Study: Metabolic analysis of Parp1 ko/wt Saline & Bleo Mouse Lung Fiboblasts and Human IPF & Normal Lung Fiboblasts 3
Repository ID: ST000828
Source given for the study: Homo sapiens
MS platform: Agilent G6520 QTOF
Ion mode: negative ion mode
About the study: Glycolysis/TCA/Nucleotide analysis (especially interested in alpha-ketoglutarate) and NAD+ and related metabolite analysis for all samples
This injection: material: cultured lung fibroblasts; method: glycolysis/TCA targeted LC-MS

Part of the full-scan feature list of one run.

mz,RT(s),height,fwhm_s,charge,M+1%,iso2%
671.464,192,6.5e3,16,-,-,-
815.486,192,3.7e3,15,-,-,-
675.494,193,2.8e4,19,1,41,10
687.497,193,1.0e4,19,-,-,-
659.467,194,1.3e4,18,1,40,-
464.312,194,8.1e3,14,-,-,-
243.062,195,1.8e4,31,-,-,-
279.038,195,1.4e4,30,1,11,34
661.479,195,1.1e4,22,-,-,-
647.464,195,8.1e3,20,1,40,11
685.482,195,7.2e3,17,1,59,-
743.522,196,6.3e3,4,-,-,-
645.450,196,3.2e3,17,1,54,-
662.483,198,4.0e3,22,-,-,-
633.452,198,3.6e3,20,-,-,-
602.450,199,9.0e3,18,1,45,-
462.297,199,5.6e3,14,1,32,-
524.276,200,8.0e3,14,1,33,-
480.308,201,3.0e4,14,1,25,5
588.460,201,1.0e4,17,1,37,-
616.461,201,4.1e3,19,1,41,-
436.282,202,2.5e4,14,1,26,8
574.449,202,1.8e4,17,1,37,-
619.477,202,4.0e3,18,-,-,-
500.277,203,1.0e4,14,1,31,-
479.307,203,4.7e3,16,-,-,-
478.293,204,1.1e4,15,-,-,-
421.225,205,6.3e4,14,1,22,9
618.475,205,1.1e4,18,-,-,-
452.277,206,3.1e4,15,1,23,5
604.460,206,2.5e4,17,1,37,14
590.446,207,9.7e3,16,1,35,14
560.434,207,4.0e3,17,-,-,-
465.303,208,1.5e5,14,1,29,10
793.502,209,2.7e5,18,1,47,-
795.515,209,1.3e5,19,1,41,-
797.530,209,4.7e4,20,1,42,18
463.289,209,3.8e3,16,-,-,-
769.502,212,2.0e5,18,1,46,29
773.531,213,5.9e4,28,-,-,-
767.496,213,3.2e4,19,1,50,-
743.488,215,2.6e4,17,-,-,-
759.518,215,3.8e3,16,-,-,-
747.517,216,9.6e5,16,1,43,12
745.502,216,6.8e5,16,1,45,-
733.500,216,8.8e3,17,1,46,-
761.543,216,5.2e3,19,-,-,-
719.486,217,2.7e5,15,1,41,-
744.507,217,1.2e4,11,-,-,-
293.179,217,6.9e3,14,-,-,-
707.486,217,4.7e3,15,1,45,24
735.514,217,3.7e3,19,-,-,-
721.501,218,4.0e5,15,1,44,-
1040.037,218,4.7e4,14,1,25,6
717.476,218,1.0e4,11,1,42,-
693.469,220,3.4e4,16,1,40,10
279.163,220,4.2e3,14,1,21,-
339.199,221,2.8e4,13,1,18,7
265.147,223,1.8e4,12,1,14,-
325.183,226,4.2e4,14,1,21,7
367.356,227,8.5e3,18,1,27,-
365.341,230,1.1e4,17,1,27,-
242.077,231,3.7e3,48,-,-,-
311.167,233,4.8e4,15,1,20,7
339.325,233,5.8e3,17,1,27,-
388.250,236,4.2e3,19,-,-,-
363.325,236,3.8e3,16,-,-,-
297.152,237,1.5e4,17,1,22,7
337.310,239,8.7e3,17,1,26,-
207.069,239,7.4e3,362,-,-,-
359.294,239,5.2e3,16,1,25,-
89.024,239,4.7e3,58,-,-,-
311.294,240,1.3e4,20,1,24,-
134.047,240,5.9e3,27,-,-,-
248.972,240,4.4e3,35,-,-,-
335.294,240,3.7e3,16,1,24,-
362.236,241,3.5e3,20,-,-,-
357.278,243,5.3e3,17,1,33,-
333.277,245,8.1e3,20,1,23,-
355.264,245,5.9e3,17,1,33,-
331.263,246,7.0e4,21,1,24,-
309.279,246,3.5e4,21,-,-,-
215.032,247,2.6e4,100,-,-,-
217.028,247,9.5e3,106,-,-,-
297.279,248,9.0e3,22,1,26,-
310.282,249,7.8e3,22,-,-,-
363.210,250,1.1e4,22,1,27,-
327.232,251,2.6e5,22,1,23,-
329.247,251,1.2e5,23,1,23,-
507.296,251,5.0e3,20,-,-,-
721.324,251,3.7e3,35,1,41,15
365.218,253,6.5e3,22,1,29,-
307.263,254,2.5e4,24,1,23,-
463.324,256,6.1e3,22,1,32,-
379.250,256,5.9e3,24,-,-,-
310.146,257,8.1e3,51,-,-,-
283.264,258,8.7e5,24,1,19,-
483.294,258,8.6e3,21,-,-,-
295.264,258,4.2e3,22,-,-,-
130.087,259,7.6e4,55,1,8,-
339.208,260,1.5e4,23,-,-,-
285.270,261,2.0e4,24,-,-,-
319.237,261,3.3e3,26,-,-,-
305.247,262,9.0e4,24,1,21,-
377.234,262,3.4e3,23,-,-,-
303.233,263,6.4e5,23,1,21,-
341.211,263,5.8e3,22,1,24,-
340.213,263,3.6e3,24,-,-,-
281.249,264,6.9e5,23,1,19,-
912.567,264,6.3e3,24,-,-,-
461.309,264,5.5e3,23,1,29,-
317.225,264,3.9e3,20,1,27,-
869.551,264,3.9e3,27,1,55,-
909.549,265,1.5e4,25,1,57,-
270.252,266,4.9e3,21,-,-,-
911.563,267,1.2e4,25,-,-,-
885.550,268,3.4e5,25,1,50,18
883.532,268,5.5e4,24,1,49,-
881.517,268,4.2e4,22,1,51,-
301.217,268,3.2e4,22,1,22,-
201.022,268,1.7e4,16,-,-,-
913.577,268,6.2e3,25,-,-,-
269.248,269,2.2e4,24,-,-,-
871.543,270,4.3e3,25,1,50,-
279.233,271,3.8e5,21,1,19,-
855.502,271,3.4e3,22,-,-,-
267.232,272,8.0e3,23,1,20,-
857.517,273,7.0e4,24,1,50,29
861.546,274,1.3e4,28,1,46,-
435.294,274,8.7e3,23,-,-,-
278.220,274,4.9e3,22,-,-,-
255.233,275,1.5e6,22,1,17,2
860.533,275,7.7e3,24,-,-,-
351.219,276,9.0e3,22,1,25,15
277.216,277,2.3e4,21,-,-,-
833.517,280,1.3e4,27,1,49,-
835.531,280,1.2e4,29,1,49,18
1176.235,282,4.4e3,20,-,-,-
253.217,284,2.1e5,21,1,18,-
241.216,286,2.1e4,24,1,18,-
157.036,286,4.8e3,40,-,-,-
345.242,288,7.2e3,24,1,28,-
557.285,288,6.6e3,25,-,-,-
251.201,288,5.2e3,23,1,26,-
347.257,288,5.1e3,22,1,30,-
555.271,289,2.3e4,23,1,33,-
531.271,289,7.7e3,25,1,29,27
343.227,290,1.3e4,21,1,27,-
511.301,291,6.9e3,24,1,27,-
227.201,292,6.5e4,24,-,-,-
509.287,292,2.1e4,26,1,29,-
88.040,292,6.8e3,59,-,-,-
321.240,294,1.4e4,26,1,22,-
228.204,295,1.1e4,24,-,-,-
508.274,296,3.8e3,28,-,-,-
355.203,297,1.3e4,25,-,-,-
319.227,299,1.4e5,25,1,22,-
172.991,299,2.7e4,18,1,9,8
239.076,299,2.2e4,74,1,13,4
507.271,299,1.3e4,28,-,-,-
225.185,299,5.8e3,25,-,-,-
248.971,299,5.3e3,14,-,-,-
357.205,299,5.2e3,27,-,-,-
377.084,299,4.9e3,157,-,-,-
483.271,301,3.8e4,29,1,24,-
179.055,302,5.6e4,78,-,-,-
299.255,302,4.1e3,31,-,-,-
356.206,302,3.2e3,25,-,-,-
317.212,305,1.2e4,27,1,26,-
213.185,306,7.4e3,29,-,-,-
481.256,307,4.1e3,31,1,31,-
180.059,309,4.3e3,78,-,-,-
321.043,310,5.4e3,17,1,20,-
295.227,312,3.5e4,31,1,22,-
331.204,312,3.6e3,26,-,-,-
297.242,313,3.4e3,30,-,-,-
299.201,315,5.9e3,24,1,24,-
199.170,316,1.7e4,32,-,-,-
291.169,317,6.1e3,25,-,-,-
196.074,318,7.6e3,48,-,-,-
188.986,321,2.5e4,16,1,9,-
116.071,323,2.3e4,51,1,8,-
146.082,324,2.6e4,56,1,8,-
293.177,325,5.4e3,35,-,-,-
59.014,326,7.6e3,149,-,-,-
220.118,329,2.4e4,53,-,-,-
387.166,329,1.1e4,34,-,-,-
684.602,332,5.6e3,133,-,-,-
871.384,332,3.4e3,37,-,-,-
373.173,333,6.7e3,35,-,-,-
114.055,337,8.8e3,49,-,-,-
967.381,342,3.3e3,63,1,46,57
153.018,344,1.0e4,24,1,9,-
371.159,344,3.7e3,39,1,22,-
710.278,345,7.5e3,61,-,-,-
171.138,345,4.6e3,60,-,-,-
316.116,346,1.4e5,77,1,11,-
243.082,346,8.2e3,83,-,-,-
573.217,348,8.5e3,61,-,-,-
318.110,352,5.4e3,28,-,-,-
279.216,356,6.7e3,6,-,-,-
217.022,356,3.8e3,9,-,-,-
242.079,357,9.7e4,87,-,-,-
421.173,357,7.0e3,40,1,25,-
164.071,358,3.4e4,41,1,10,2
294.069,358,1.7e4,97,-,-,-
168.042,361,4.0e3,78,-,-,-
806.274,365,7.2e3,70,-,-,-
460.184,365,3.6e3,34,-,-,-
203.082,368,1.5e4,33,-,-,-
282.083,368,6.6e3,60,-,-,-
293.075,368,4.9e3,98,-,-,-
318.106,369,4.8e3,45,-,-,-
292.071,372,5.0e4,99,-,-,-
549.173,372,8.1e3,81,-,-,-
808.275,372,3.2e3,67,-,-,-
148.043,376,9.2e3,53,-,-,-
405.145,379,5.0e3,37,-,-,-
171.006,382,5.8e3,91,-,-,-
248.972,384,7.7e3,176,-,-,-
222.134,397,4.2e3,152,-,-,-
212.001,398,2.2e4,16,-,-,-
157.123,401,8.1e3,58,1,12,-
345.142,405,1.0e4,39,-,-,-
130.051,412,5.2e3,64,-,-,-
392.133,426,7.9e3,35,1,18,-
143.107,432,5.3e3,22,-,-,-
135.030,434,1.7e5,42,1,7,-
165.979,440,4.8e3,14,1,12,-
599.319,441,3.8e4,20,1,30,8
619.287,447,3.0e4,21,1,31,-
329.189,448,1.2e4,19,1,23,9
213.112,450,1.2e4,19,1,16,-
137.024,450,5.8e3,16,1,15,-
597.302,451,5.9e3,23,-,-,-
175.042,458,8.8e3,358,-,-,-
571.287,460,1.1e4,23,1,27,-
414.212,461,2.2e4,17,1,24,9
175.095,461,4.6e3,16,-,-,-
388.196,464,5.0e3,36,-,-,-
389.193,465,8.3e3,38,-,-,-
351.217,467,8.1e4,26,1,24,-
387.193,467,2.3e4,37,-,-,-
315.195,467,8.2e3,28,1,28,-
333.206,468,1.1e4,26,1,21,8
353.229,468,7.5e3,40,1,20,-
171.102,472,5.3e3,37,-,-,-
862.558,479,4.4e3,34,1,58,-
182.012,480,7.1e3,27,-,-,-
834.528,482,2.6e5,22,1,48,-
864.573,482,4.9e3,33,-,-,-
836.542,485,1.8e5,22,1,44,-
832.511,487,8.2e3,21,1,56,-
838.558,488,1.5e5,21,1,45,17
866.588,488,4.7e3,29,1,51,-
824.546,489,3.3e3,24,1,56,-
822.531,489,3.2e3,19,1,56,-
810.529,491,3.6e5,19,1,47,-
808.511,492,1.8e4,18,1,48,-
844.604,492,5.9e3,24,-,-,-
842.589,493,1.3e4,21,1,51,-
812.542,494,1.6e5,18,1,41,-
806.496,494,1.2e4,16,1,57,-
814.555,498,3.6e4,20,1,39,-
383.243,499,2.7e4,35,1,24,-
816.572,499,1.5e4,20,1,45,-
419.222,499,5.0e3,33,-,-,-
115.076,499,4.8e3,37,-,-,-
782.496,501,1.3e4,17,1,45,-
786.528,503,1.1e5,15,1,46,-
784.510,503,9.0e3,18,1,48,-
788.544,504,3.9e5,16,1,44,12
774.529,506,5.9e3,14,1,55,17
760.512,508,7.2e4,15,1,43,20
758.496,511,1.1e4,16,1,45,-
267.073,514,1.7e5,38,-,-,-
535.152,514,4.8e3,29,-,-,-
268.075,518,2.1e4,38,1,15,-
732.480,518,7.7e3,18,1,41,-
242.175,519,1.2e4,20,1,15,-
734.495,520,6.1e3,21,1,42,16
539.137,524,4.7e3,54,1,25,39
181.069,524,3.3e3,27,-,-,-
180.066,525,2.8e4,27,1,13,-
303.049,525,1.7e4,37,-,-,-
305.045,525,6.2e3,40,-,-,-
802.559,526,3.3e3,52,-,-,-
483.115,527,1.2e4,37,-,-,-
247.040,532,3.2e3,24,-,-,-
353.232,533,1.2e4,22,1,23,5
389.208,534,7.7e3,15,1,24,41
392.087,535,8.6e3,20,1,22,-
628.174,546,9.6e3,34,-,-,-
752.078,553,3.3e3,28,-,-,-
875.095,554,1.6e4,25,-,-,-
374.035,555,7.7e3,28,-,-,-
1062.110,555,4.0e3,20,2,145,-
249.021,556,1.1e5,27,1,7,10
124.006,557,1.7e6,28,1,3,5
1186.627,557,6.8e3,21,1,106,72
1187.128,557,4.3e3,20,2,169,-
1124.621,557,4.2e3,23,1,109,53
749.078,558,5.0e4,28,1,21,34
876.090,558,2.2e4,26,1,26,17
999.108,558,2.1e4,24,1,32,47
1124.122,558,2.0e4,23,1,58,55
1061.613,558,5.9e3,20,1,98,59
499.049,559,7.5e4,29,1,14,21
874.093,559,6.1e4,26,-,-,-
624.064,559,2.7e4,29,1,18,27
79.957,560,8.7e3,24,-,-,-
190.053,562,4.0e3,24,-,-,-
494.241,562,3.5e3,16,1,28,15
369.227,568,1.2e4,41,1,22,7
166.017,571,1.1e4,26,-,-,-
537.005,572,3.6e3,54,1,16,32
271.003,573,7.7e3,43,1,8,-
521.031,573,3.3e3,52,-,-,-
118.050,578,1.2e4,27,-,-,-
178.050,578,3.9e3,35,-,-,-
131.082,579,8.0e3,29,-,-,-
286.977,580,6.8e3,41,-,-,-
405.203,582,4.4e3,63,1,26,-
469.099,585,9.6e3,61,-,-,-
174.087,585,9.0e3,28,-,-,-
896.018,586,3.2e3,17,1,30,-
127.050,594,1.4e4,31,-,-,-
145.061,596,1.6e5,33,1,7,1
128.036,598,5.4e3,38,-,-,-
134.894,608,3.2e3,61,-,-,-
248.972,611,7.1e3,73,-,-,-
124.996,629,3.8e3,14,-,-,-
154.061,641,2.5e4,32,-,-,-
429.104,641,5.0e3,20,1,19,8
140.011,644,8.2e3,25,-,-,-
214.048,646,1.7e5,25,1,7,2
701.189,648,1.5e4,31,1,30,42
451.085,648,6.0e3,18,-,-,-
572.297,650,5.1e3,12,1,36,-
272.006,651,2.2e4,20,-,-,-
524.298,652,3.2e4,13,1,28,7
131.046,652,2.4e4,30,1,7,-
274.006,653,7.5e3,20,-,-,-
331.962,653,3.3e3,20,-,-,-
959.975,653,3.2e3,33,-,-,-
570.281,654,6.0e3,13,1,31,-
113.035,654,4.7e3,27,-,-,-
247.040,655,2.0e4,52,-,-,-
568.266,655,1.0e4,12,1,32,-
329.964,655,4.9e3,20,-,-,-
249.037,656,8.5e3,47,-,-,-
855.976,658,9.0e3,45,1,19,29
208.933,659,4.2e3,19,-,-,-
546.280,659,3.9e3,14,1,29,-
522.281,660,8.3e3,13,1,32,-
261.056,660,5.0e3,57,1,14,-
164.038,660,4.0e3,26,-,-,-
544.267,661,7.3e3,13,1,34,-
955.971,668,3.0e5,46,1,18,32
300.038,669,3.9e3,32,-,-,-
152.883,671,4.4e3,20,-,-,-
199.037,672,2.5e4,10,1,7,-
221.012,672,2.4e4,9,1,11,-
298.989,672,1.2e4,8,1,17,-
187.043,672,6.8e3,10,-,-,-
293.032,672,5.8e3,6,1,14,-
148.987,673,4.1e3,7,-,-,-
150.886,674,4.8e3,23,-,-,-
256.996,674,3.4e3,10,-,-,-
270.797,675,1.0e4,16,-,-,-
92.927,675,9.6e3,29,-,-,-
268.800,676,1.6e4,17,-,-,-
1010.025,676,1.4e4,16,1,26,6
94.924,676,6.3e3,25,-,-,-
444.672,676,4.4e3,11,-,-,-
328.755,676,3.5e3,18,-,-,-
89.024,676,3.3e3,29,-,-,-
504.628,676,3.3e3,13,-,-,-
266.803,677,9.2e3,17,-,-,-
146.982,677,8.4e3,16,1,5,-
502.630,677,4.4e3,12,-,-,-
326.758,677,4.0e3,15,-,-,-
272.794,677,3.5e3,15,-,-,-
171.026,678,8.9e3,16,1,8,-
560.589,678,4.2e3,12,-,-,-
442.675,678,3.5e3,13,-,-,-
562.585,678,3.4e3,13,-,-,-
218.103,679,4.6e4,12,1,11,-
189.040,679,2.0e4,11,1,10,-
254.079,679,3.4e3,10,1,12,42
201.037,688,3.6e3,12,-,-,-
128.034,689,9.9e3,18,-,-,-
185.023,699,4.8e3,15,-,-,-
338.936,702,3.3e3,68,-,-,-
118.969,706,7.9e3,91,-,-,-
280.977,706,6.5e3,73,-,-,-
116.972,708,2.1e4,97,-,-,-
362.980,708,1.0e4,69,-,-,-
364.977,710,3.6e3,66,-,-,-
526.984,711,5.1e3,54,1,17,42
